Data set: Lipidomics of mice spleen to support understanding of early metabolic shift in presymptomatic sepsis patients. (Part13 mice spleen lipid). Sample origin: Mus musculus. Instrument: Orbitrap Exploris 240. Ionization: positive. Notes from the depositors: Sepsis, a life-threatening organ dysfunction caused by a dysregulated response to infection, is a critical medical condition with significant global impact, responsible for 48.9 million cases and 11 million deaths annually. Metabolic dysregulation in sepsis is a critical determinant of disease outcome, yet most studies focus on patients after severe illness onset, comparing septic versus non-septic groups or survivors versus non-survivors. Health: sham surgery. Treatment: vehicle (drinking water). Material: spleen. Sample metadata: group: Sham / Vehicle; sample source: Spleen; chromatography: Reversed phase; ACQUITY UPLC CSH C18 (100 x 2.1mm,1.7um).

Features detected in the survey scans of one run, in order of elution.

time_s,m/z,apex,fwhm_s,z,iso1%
462,832.295,4.2e5,8,-,-
462,596.224,2.2e5,20,-,-
462,792.244,2.1e5,4,-,-
462,823.275,1.8e5,3,-,-
463,860.614,2.6e5,5,-,-
463,690.508,6.4e5,10,1,42
466,710.511,2.5e5,8,-,-
467,724.529,2.2e5,9,1,71
469,717.590,7.7e5,9,1,45
469,742.283,3.7e5,7,1,75
470,728.266,2.0e6,7,1,74
470,826.491,2.2e5,10,-,-
470,721.163,2.2e5,9,1,57
470,686.220,6.9e5,11,-,-
470,810.525,3.4e5,9,-,-
470,942.230,2.1e5,7,1,50
470,869.540,1.8e5,9,-,-
470,727.245,1.8e5,8,-,-
471,908.294,5.1e5,8,-,-
471,593.159,4.1e5,7,1,51
471,784.660,3.4e5,9,-,-
471,883.262,3.3e5,9,1,49
471,714.250,1.8e5,9,-,-
471,873.161,1.8e5,6,-,-
472,880.261,7.4e5,8,-,-
472,894.277,3.3e5,8,1,79
472,940.227,2.5e5,9,-,-
472,228.105,2.0e5,18,-,-
472,816.593,1.9e5,11,-,-
472,852.230,1.1e6,9,1,85
472,822.541,9.4e5,7,1,54
472,820.584,7.0e5,9,1,57
472,816.551,6.8e5,7,1,49
472,909.295,5.1e5,8,1,70
472,868.539,3.4e5,11,-,-
472,968.259,2.1e5,7,1,91
473,762.504,1.2e6,9,1,50
473,856.583,8.6e5,7,1,45
473,371.240,4.9e5,11,1,21
473,912.198,4.3e5,7,1,80
